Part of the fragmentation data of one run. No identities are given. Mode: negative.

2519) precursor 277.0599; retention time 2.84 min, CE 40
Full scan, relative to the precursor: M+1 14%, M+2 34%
strong (>30%): 196.1352 199.1837 234.2792 249.0307

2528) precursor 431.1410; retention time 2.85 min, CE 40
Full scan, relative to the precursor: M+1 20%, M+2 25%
strong (>30%): 215.1682
medium (5-30%): 89.0238 147.9279 150.9706 158.8775 159.8149 215.1467 237.0770 300.9874

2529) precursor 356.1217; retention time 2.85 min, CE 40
strong (>30%): 89.0240 215.0818 215.1259 215.1309 215.1734 219.1896 300.9926

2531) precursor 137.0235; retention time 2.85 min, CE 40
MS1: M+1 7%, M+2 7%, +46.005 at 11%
strong (>30%): 62.3862 77.1568 98.1608

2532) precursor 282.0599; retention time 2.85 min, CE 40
strong (>30%): 150.0411
medium (5-30%): 73.0291 79.9564 79.9846 108.0202 117.0181 133.0160 159.0369

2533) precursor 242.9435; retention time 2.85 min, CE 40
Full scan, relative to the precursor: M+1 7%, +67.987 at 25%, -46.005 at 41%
strong (>30%): 146.9602 174.9554 215.7827
medium (5-30%): 87.0081 118.9664
weak (<5%): 110.0246 159.0335

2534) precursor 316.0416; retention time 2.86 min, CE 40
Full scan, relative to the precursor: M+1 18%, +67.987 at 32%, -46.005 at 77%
strong (>30%): 214.8305 300.9849
medium (5-30%): 95.9891 176.1893 180.0681 187.0825 202.0496 214.8048 219.8481 248.0565 270.0388 270.3048

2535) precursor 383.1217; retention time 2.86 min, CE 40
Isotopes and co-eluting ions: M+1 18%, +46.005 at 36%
strong (>30%): 180.0671 216.9284 216.9554 300.9851 383.1246
medium (5-30%): 64.9513 110.0271 180.0514

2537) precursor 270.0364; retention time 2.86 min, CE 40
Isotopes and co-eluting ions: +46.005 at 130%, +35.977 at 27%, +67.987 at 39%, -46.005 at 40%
strong (>30%): 202.0480 215.9083 215.9349
medium (5-30%): 134.1013 270.0389

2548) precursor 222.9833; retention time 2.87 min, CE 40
strong (>30%): 91.0212 92.9947 135.0111 139.0007 214.8334 214.8599
medium (5-30%): 89.0061 102.9793 136.9857 154.9967 158.9889 177.0421 178.9683 194.9266

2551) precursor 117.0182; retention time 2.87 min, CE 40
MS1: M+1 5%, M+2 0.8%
strong (>30%): 50.7391 62.3901 63.0087 71.0888 84.1312 86.2753 89.4995 91.4603 103.4768

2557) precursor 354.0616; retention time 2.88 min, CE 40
strong (>30%): 215.1608 300.9986
medium (5-30%): 193.2007 215.1857 256.1539 300.9624 354.0630

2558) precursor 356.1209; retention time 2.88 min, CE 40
strong (>30%): 66.9584 89.0240 267.0226 300.9902 328.8306

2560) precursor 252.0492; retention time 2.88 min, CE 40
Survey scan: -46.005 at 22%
strong (>30%): 96.0910 180.0661 217.1474 252.0506

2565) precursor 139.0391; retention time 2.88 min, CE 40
strong (>30%): 54.4586 62.4062

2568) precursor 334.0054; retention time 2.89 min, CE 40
strong (>30%): 112.0404 114.0015 173.9624 300.9978 306.0134 318.2271

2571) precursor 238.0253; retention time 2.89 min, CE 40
strong (>30%): 180.0657 217.2129 217.2397 238.0257
medium (5-30%): 60.0089 138.0559 163.0408 181.9194 194.0839 222.1576

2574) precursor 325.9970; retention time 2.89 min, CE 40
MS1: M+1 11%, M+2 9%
strong (>30%): 90.8854 186.9855 189.9982 251.9980 279.9933 298.0041 300.9791

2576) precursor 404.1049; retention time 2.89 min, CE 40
strong (>30%): 61.9878 216.8503
medium (5-30%): 68.0410 79.9904 172.1392 300.9978

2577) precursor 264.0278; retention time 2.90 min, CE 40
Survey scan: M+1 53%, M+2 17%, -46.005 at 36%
strong (>30%): 180.0659 217.1152
medium (5-30%): 163.0403 190.0202

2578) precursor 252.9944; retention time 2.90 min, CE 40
strong (>30%): 214.1977
medium (5-30%): 62.8868 163.0016 214.1729

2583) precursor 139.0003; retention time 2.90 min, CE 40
strong (>30%): 57.7655 61.5306 62.3928 103.8704 110.0773 121.8803

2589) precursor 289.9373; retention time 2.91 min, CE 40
strong (>30%): 216.9777 217.0038
medium (5-30%): 54.0572 73.8785 157.0574 243.8821

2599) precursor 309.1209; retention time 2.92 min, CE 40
strong (>30%): 59.0128 113.0236 215.9110 300.9841 309.1209
medium (5-30%): 146.0822 167.1594

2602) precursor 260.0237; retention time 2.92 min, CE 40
strong (>30%): 119.0499 130.0878 180.0677 219.2336 230.0358 260.0252
medium (5-30%): 199.0093 212.8573 241.7332

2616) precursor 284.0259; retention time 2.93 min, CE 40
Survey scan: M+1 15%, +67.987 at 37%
strong (>30%): 98.9563 114.9516 142.9474 256.0347
medium (5-30%): 114.9348 225.0240 234.2858

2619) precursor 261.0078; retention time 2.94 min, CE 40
strong (>30%): 217.8794 261.0093
medium (5-30%): 181.0510 214.9276

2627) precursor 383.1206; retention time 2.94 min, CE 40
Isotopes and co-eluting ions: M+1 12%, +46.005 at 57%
strong (>30%): 216.0850 300.9897
medium (5-30%): 56.9134 62.9575 117.9232 159.0669 202.0525 216.0597 289.7447 293.2780 323.8348

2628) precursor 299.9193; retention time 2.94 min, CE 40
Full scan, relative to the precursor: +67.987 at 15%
strong (>30%): 214.6311 214.6572
medium (5-30%): 53.1857 53.6153 57.4322 62.4145 88.3012 96.9599 96.9690 138.3279 205.3937 236.8330 249.6685

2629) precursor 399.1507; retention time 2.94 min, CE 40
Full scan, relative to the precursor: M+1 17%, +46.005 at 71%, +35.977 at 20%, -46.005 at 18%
strong (>30%): 71.0133 72.9319 240.1125 300.9745 301.0070 306.7224 399.1518

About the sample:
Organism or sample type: Triticum aestivum
Instrument: Thermo Q Exactive HF-X Orbitrap
Extract: 80% methanol
Strain: Zhengmai 7698
Material: grain
Method: negative polarity, C18
Sample: chromatography: Reversed phase; Thermo Hypersil GOLD C18 (100 x 2.1mm, 1.9um); sample source: wheat grains
Dataset: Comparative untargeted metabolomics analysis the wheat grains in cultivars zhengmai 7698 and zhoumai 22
